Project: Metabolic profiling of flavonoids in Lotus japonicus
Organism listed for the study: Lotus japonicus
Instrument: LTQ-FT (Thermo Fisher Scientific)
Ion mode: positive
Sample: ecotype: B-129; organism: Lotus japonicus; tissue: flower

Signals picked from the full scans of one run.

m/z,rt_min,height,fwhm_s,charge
452.1160,39.68,2.0e4,7,-
917.1847,39.69,4.6e4,10,-
818.9821,39.69,4.2e4,12,-
266.2324,39.69,3.1e4,7,-
460.0974,39.69,2.4e4,13,-
459.5902,39.69,2.3e4,13,-
692.1198,39.70,7.8e4,3,-
810.3930,39.70,2.6e4,4,-
271.1878,39.71,3.6e4,6,-
693.1342,39.71,2.4e4,11,-
476.0676,39.71,2.3e4,12,-
1139.6159,39.71,5.0e4,3,-
810.3969,39.79,9.6e4,3,-
559.1794,39.79,1.7e4,5,-
249.2058,39.80,3.6e4,4,-
550.8477,39.80,1.8e4,12,-
376.0379,39.83,6.9e4,11,1
997.3111,39.85,3.5e4,9,1
266.2324,39.85,3.2e4,11,-
271.1879,39.85,3.1e4,19,-
562.3337,39.85,1.9e4,49,-
249.2059,39.86,4.1e4,12,-
509.1288,39.88,3.9e4,9,1
217.5468,39.92,2.1e4,5,-
540.6118,39.92,2.1e4,7,-
441.2458,39.94,3.5e4,10,-
905.1745,39.94,2.4e4,7,1
562.8430,39.94,1.8e4,18,-
436.2904,39.97,2.5e4,8,-
437.0947,39.97,1.7e4,7,-
817.9889,39.99,1.9e4,20,-
437.0987,39.99,1.8e4,4,-
931.0904,40.00,3.7e4,12,-
1044.3678,40.00,2.7e4,16,-
671.6099,40.00,2.3e4,9,-
218.0477,40.00,1.9e4,6,-
266.2323,40.02,2.6e4,4,-
1105.1930,40.02,1.7e4,11,-
671.1072,40.03,3.2e4,8,-
388.1600,40.03,5.8e4,7,1
445.5799,40.03,3.9e4,14,-
907.1328,40.03,2.3e4,12,1
888.1502,40.05,5.4e4,12,2
923.0961,40.05,4.6e4,15,-
1357.1801,40.05,2.5e4,12,1
303.0493,40.05,2.4e4,6,-
1105.6933,40.05,2.2e4,8,-
932.0940,40.05,1.8e4,13,-
889.1518,40.06,4.4e4,7,-
886.2033,40.06,3.4e4,12,1
869.1771,40.06,2.6e4,13,1
933.0860,40.06,2.0e4,11,-
810.3962,40.07,5.7e4,4,-
266.2324,40.08,2.7e4,5,-
924.0994,40.08,2.1e4,12,-
1217.1927,40.10,3.3e4,13,1
1106.1961,40.10,1.9e4,5,-
1126.6515,40.12,4.5e4,3,-
454.0660,40.12,2.2e4,3,-
1043.3651,40.13,3.1e4,19,-
271.1878,40.13,2.6e4,7,-
703.2774,40.14,3.8e4,11,-
473.0498,40.14,2.4e4,4,-
698.3228,40.16,9.4e4,13,1
457.0740,40.16,7.0e4,21,1
1101.6550,40.16,2.2e4,7,-
799.0804,40.17,2.0e4,12,-
767.1430,40.17,1.8e4,14,-
811.0721,40.18,8.2e4,5,-
388.1610,40.18,5.1e4,3,-
260.1143,40.21,8.7e4,3,-
550.8487,40.24,2.3e4,41,-
905.1744,40.31,5.4e4,7,1
266.2325,40.31,3.1e4,6,-
249.2059,40.33,4.4e4,12,-
821.0899,40.33,1.8e4,6,-
377.0383,40.34,6.3e4,3,-
1126.6452,40.34,3.8e4,2,-
1245.2236,40.34,2.0e4,6,1
260.1128,40.35,8.2e4,3,-
813.0958,40.36,1.7e4,7,-
909.6686,40.37,1.7e4,3,-
551.3414,40.37,1.6e4,2,-
379.0383,40.39,4.0e4,3,-
366.1743,40.40,6.4e4,4,-
918.1891,40.40,4.5e4,3,-
921.1964,40.41,7.6e4,16,-
693.1349,40.41,2.8e4,15,-
1399.2266,40.41,2.7e4,8,1
1398.2206,40.41,1.9e4,13,-
1141.2369,40.42,3.2e4,12,-
287.0549,40.42,3.0e4,6,-
366.1758,40.42,2.7e4,8,-
380.0341,40.43,8.9e4,3,1
1140.2318,40.44,3.5e4,12,2
266.2324,40.44,2.8e4,6,-
922.1991,40.44,2.1e4,15,-
487.0637,40.44,1.7e4,19,-
1369.2671,40.44,1.7e4,12,1
916.1817,40.45,1.2e5,13,2
959.1217,40.45,8.3e4,15,1
818.9819,40.45,3.9e4,20,-
663.2859,40.45,3.6e4,12,-
963.1172,40.45,3.0e4,15,-
935.1646,40.45,2.6e4,16,-
479.1206,40.46,5.1e4,3,-
480.9819,40.46,4.4e4,2,-
304.6369,40.46,2.1e4,3,-
951.1272,40.47,1.2e5,15,1
814.9878,40.47,7.3e4,20,1
692.6332,40.47,5.2e4,15,-
249.2059,40.47,4.1e4,9,-
472.0930,40.47,3.1e4,20,-
460.0978,40.47,2.3e4,15,-
476.0673,40.47,1.7e4,19,-
650.0085,40.48,4.1e4,3,-
551.8520,40.48,2.3e4,3,-
449.1177,40.48,3.5e4,15,-
812.9900,40.48,3.4e4,18,-
451.1109,40.48,3.4e4,16,-
917.6866,40.48,3.2e4,12,-
703.2780,40.48,2.8e4,13,1
1400.2286,40.48,1.7e4,8,-
759.1140,40.49,1.6e4,6,-
917.1849,40.50,6.7e4,12,-
459.5958,40.50,5.0e4,17,-
915.2382,40.50,1.8e4,15,-
816.9656,40.51,3.5e4,4,-
1364.7841,40.51,2.2e4,10,-
692.1321,40.53,8.1e4,15,-
914.2350,40.53,3.8e4,16,-
1057.3810,40.53,3.8e4,19,1
459.5903,40.53,2.3e4,15,-
271.1878,40.56,3.2e4,7,-
468.0813,40.56,2.6e4,16,2
260.1109,40.60,7.5e4,3,-
1175.5090,40.61,1.7e4,34,-
378.0350,40.64,6.8e4,17,-
1174.5054,40.64,3.0e4,22,-
550.8482,40.66,1.7e4,9,-
271.1878,40.67,3.3e4,9,-
1188.5206,40.70,1.7e4,20,-
665.2816,40.72,4.0e4,11,1
484.2387,40.72,3.7e4,10,-
266.2324,40.72,3.2e4,22,-
480.1216,40.72,2.4e4,13,-
949.2004,40.72,1.9e4,8,1
249.2059,40.73,4.0e4,12,-
1101.6551,40.73,1.9e4,16,-
479.1182,40.75,9.2e4,13,-
610.2666,40.77,7.5e4,4,-
816.9667,40.77,1.8e4,5,-
1139.6501,40.78,4.8e4,24,-
1269.6358,40.78,2.4e4,10,-
540.6130,40.79,2.8e4,4,-
378.0349,40.80,6.6e4,7,-
1268.6342,40.81,5.7e4,11,-
271.1878,40.81,3.2e4,7,-
1267.6307,40.84,7.6e4,10,-
249.2059,40.84,3.9e4,8,-
682.2339,40.84,2.2e4,7,1
787.2076,40.86,2.8e4,10,1
266.2324,40.91,3.0e4,6,-
271.1878,40.92,4.1e4,13,-
225.0551,40.92,2.0e4,6,-
260.1130,40.93,5.0e4,3,-
693.1346,40.95,2.2e4,14,-
303.0498,40.97,6.7e4,12,1
951.1273,40.97,5.7e4,13,-
1140.2309,40.98,4.6e4,4,-
916.1817,40.98,7.4e4,11,1
692.1314,40.98,6.5e4,14,2
471.0897,40.98,6.1e4,21,-
1140.7334,40.98,2.8e4,10,-
962.1208,40.98,2.2e4,12,-
459.5960,40.98,1.9e4,12,2
897.2081,40.98,1.9e4,12,-
249.2059,41.00,4.0e4,12,1
952.1305,41.00,3.4e4,13,-
266.2325,41.00,3.2e4,6,-
1364.7868,41.01,3.7e4,5,-
959.1215,41.01,4.6e4,14,-
595.1657,41.01,3.4e4,9,1
961.1176,41.01,2.6e4,13,-
1141.2346,41.01,2.1e4,11,-
1399.2267,41.01,2.0e4,12,-
916.6834,41.02,5.9e4,12,-
260.1109,41.04,8.3e4,4,-
380.0329,41.04,6.3e4,4,-
493.1339,41.05,1.0e5,11,1
960.1250,41.05,2.5e4,13,-
451.1110,41.05,2.5e4,14,-
665.2819,41.05,2.1e4,14,-
963.1175,41.05,1.9e4,13,1
1057.3808,41.05,1.7e4,14,-
378.0350,41.06,7.0e4,10,-
667.2972,41.06,6.5e4,12,1
817.4241,41.06,4.8e4,10,1
963.2161,41.06,2.6e4,9,1
471.0773,41.09,8.8e4,3,-
916.1469,41.09,2.5e4,3,-
266.2324,41.09,2.8e4,5,-
633.2714,41.10,1.8e4,6,-
1126.6490,41.13,2.6e4,2,-
1109.6644,41.16,1.7e4,2,-
266.2324,41.20,3.3e4,5,-
260.1129,41.21,6.7e4,3,-
272.1907,41.21,4.0e4,5,-
540.6119,41.21,1.9e4,4,-
550.8485,41.22,1.8e4,36,-
625.1763,41.22,1.7e4,11,-
562.3337,41.23,1.9e4,30,2
494.3323,41.25,1.6e4,12,-
378.0349,41.30,6.3e4,15,-
266.2324,41.30,3.5e4,15,-
536.2334,41.30,1.8e4,11,-
250.2103,41.32,2.5e4,3,-
1141.6572,41.32,2.1e4,6,-
249.2059,41.33,4.3e4,16,-
1389.5201,41.34,2.4e4,9,1
1101.6547,41.34,2.0e4,8,-
471.0893,41.35,8.4e4,3,-
224.5537,41.36,1.7e4,9,-
224.1878,41.37,1.2e5,3,-
376.0380,41.37,7.1e4,38,1
919.1898,41.39,3.8e4,10,1
660.2496,41.39,3.4e4,9,-
562.8429,41.39,1.7e4,24,-
379.0393,41.40,7.1e4,3,-
611.2873,41.40,3.5e4,3,-
378.0349,41.42,7.0e4,6,-
250.2078,41.43,6.4e4,3,-
1375.5035,41.44,1.9e4,12,1
810.3950,41.46,8.3e4,3,-
260.1141,41.46,6.0e4,3,-
667.2966,41.50,4.2e4,10,1
810.3913,41.51,1.1e5,3,-
260.1112,41.51,6.8e4,3,-
250.2079,41.54,4.0e4,3,-
570.3254,41.57,3.1e4,3,-
249.2059,41.58,3.7e4,13,-
266.2324,41.59,3.3e4,4,-
378.0348,41.61,6.3e4,4,-
551.3393,41.62,4.8e4,4,-
1126.6386,41.62,3.5e4,4,-
652.2233,41.66,3.6e4,11,1
375.2303,41.67,3.1e4,3,-
657.1788,41.67,2.0e4,12,1
249.2057,41.70,4.0e4,8,1
1269.6095,41.70,1.7e4,12,-
700.2809,41.72,4.0e4,11,1
562.8429,41.76,2.7e4,39,-
271.1878,41.77,3.0e4,15,-
378.0350,41.81,6.2e4,10,-
266.2323,41.81,3.0e4,5,-
1126.6511,41.82,5.6e4,4,-
271.1878,41.83,3.2e4,8,-
250.2088,41.87,3.5e4,4,-
224.1870,41.90,1.0e5,3,-
266.2324,41.91,3.8e4,7,-
701.3589,41.91,2.8e4,9,1
810.3941,41.92,6.4e4,3,-
249.2059,41.92,4.2e4,9,-
376.0379,41.94,7.6e4,17,-
271.1878,41.94,3.1e4,10,-
249.2058,42.00,3.5e4,4,1
266.2324,42.00,3.5e4,22,-
376.0379,42.03,7.0e4,10,-
768.3280,42.06,1.6e4,12,-
810.3779,42.07,1.1e5,6,-
249.2059,42.09,4.4e4,16,-
378.0350,42.13,6.9e4,18,-
810.3932,42.13,5.9e4,6,2
1121.5335,42.13,2.2e4,8,-
698.3227,42.17,3.0e4,11,-
1121.5729,42.19,8.2e4,18,1
959.5202,42.19,2.3e4,18,-
378.0349,42.27,6.8e4,8,-
570.2390,42.28,7.0e4,11,1
575.1944,42.33,2.3e4,10,-
209.5485,42.34,2.8e4,7,2
678.2967,42.34,1.8e4,8,-
376.0379,42.36,6.9e4,14,-
441.0791,42.36,4.2e4,14,1
249.2059,42.36,3.8e4,9,-
1027.3701,42.38,2.2e4,9,1
859.1484,42.39,5.4e4,4,1
628.3173,42.39,6.7e4,12,1
570.3277,42.42,4.3e4,3,-
1127.6911,42.42,2.6e4,4,-
633.2727,42.42,5.4e4,12,1
377.0433,42.45,5.7e4,3,-
540.6147,42.45,3.8e4,3,-
667.2781,42.48,3.4e4,4,-
271.1878,42.49,3.1e4,6,-
376.0380,42.55,7.6e4,22,-
667.2972,42.55,6.9e4,11,1
1267.5945,42.56,3.8e4,19,-
271.1877,42.56,3.1e4,5,-
459.2224,42.58,6.6e4,11,-
249.2059,42.58,3.7e4,13,-
266.2324,42.58,3.0e4,13,-
610.2731,42.59,4.8e4,3,-
1126.6432,42.59,2.7e4,3,-
1268.5973,42.60,2.5e4,22,1
550.8483,42.61,1.9e4,82,-
570.3280,42.62,2.3e4,4,-
1121.5733,42.63,4.7e4,12,-
562.3336,42.63,2.4e4,76,2
562.8431,42.63,1.9e4,26,-
1121.7373,42.64,2.0e4,3,-
378.0350,42.64,7.6e4,8,-
959.5204,42.64,5.7e4,13,1
1275.5974,42.64,4.3e4,12,-
626.8088,42.64,3.1e4,12,2
271.1878,42.64,2.9e4,5,-
266.2324,42.66,3.3e4,7,-
1122.5766,42.66,2.5e4,15,-
652.2234,42.66,1.7e4,11,-
481.2033,42.67,4.9e4,3,-
1110.6641,42.67,1.7e4,4,-
1276.6003,42.67,3.0e4,14,1
818.9817,42.67,2.7e4,25,1
481.1842,42.70,1.1e5,3,-
855.4147,42.70,2.1e4,7,-
378.0350,42.70,7.0e4,7,-
859.5023,42.70,3.4e4,6,1
442.2491,42.70,3.4e4,13,-
420.2672,42.70,2.6e4,11,-
380.0321,42.70,2.5e4,64,-
249.2058,42.72,4.2e4,6,-
811.4177,42.73,6.8e4,541,-
419.2639,42.74,9.9e4,12,-
401.2533,42.74,4.3e4,12,-
271.1875,42.74,2.4e4,5,-
483.1837,42.74,1.9e4,9,-
810.3918,42.74,7.1e4,4,-
540.9493,42.74,5.3e4,2,-
1140.6539,42.75,3.7e4,192,-
550.8483,42.75,2.3e4,25,-
1119.7250,42.77,1.1e5,191,-
266.2325,42.77,3.6e4,13,-
1238.6238,42.80,2.8e4,11,1
980.4261,42.80,2.8e4,49,-
383.2418,42.81,2.0e4,4,-
562.8429,42.81,2.1e4,56,-
1237.6206,42.83,4.4e4,12,-
376.0379,42.86,7.3e4,18,-
886.3610,42.86,1.8e4,11,-
378.0349,42.88,6.8e4,7,-
249.2059,42.88,3.9e4,10,-
1101.6549,42.88,2.2e4,8,-
249.2058,42.95,3.7e4,5,-
271.1877,42.97,3.0e4,4,-
378.0350,42.99,6.3e4,15,-
1012.4526,43.00,4.1e4,40,-
1140.6097,43.04,4.9e4,4,-
1026.4681,43.06,2.7e4,37,-
688.2417,43.06,1.8e4,17,1
304.6406,43.06,1.7e4,26,-
266.2324,43.08,3.2e4,8,-
585.2879,43.10,1.9e4,10,-
249.2059,43.11,3.6e4,8,-
271.1877,43.11,2.6e4,3,-
1013.4560,43.11,2.2e4,43,-
376.0379,43.19,7.2e4,10,-
550.8483,43.20,2.0e4,23,-
562.3336,43.22,2.4e4,113,-
379.0384,43.28,2.7e4,6,-
1139.5997,43.29,4.4e4,2,-
266.2324,43.31,3.5e4,19,-
610.2684,43.34,7.5e4,4,-
1091.5620,43.35,4.1e4,12,1
249.2059,43.35,3.9e4,20,-
1139.6080,43.39,2.2e4,4,-
377.0417,43.42,3.4e4,3,-
540.9462,43.43,6.1e4,4,-
815.9940,43.43,2.7e4,6,-
562.8372,43.43,2.4e4,5,-
714.2236,43.48,3.0e4,12,-
249.2058,43.49,3.6e4,3,1
493.1341,43.49,2.5e4,10,-
697.1973,43.49,1.7e4,9,1
510.1605,43.50,5.5e4,11,1
459.2224,43.50,5.5e4,12,1
515.1159,43.50,4.4e4,13,1
1007.2422,43.50,2.4e4,9,1
331.0811,43.52,1.0e5,12,1
378.0350,43.52,7.2e4,23,-
266.2324,43.52,3.3e4,11,-
1002.2870,43.52,3.1e4,8,1
436.2904,43.53,5.0e4,13,-
441.2457,43.53,4.7e4,11,-
1126.6507,43.57,2.1e4,2,-
378.0350,43.58,6.8e4,16,-
271.1878,43.60,2.9e4,12,1
249.2058,43.61,3.9e4,7,-
977.2315,43.61,2.1e4,9,1
1122.5768,43.63,6.5e4,13,-
972.2762,43.63,2.3e4,7,-
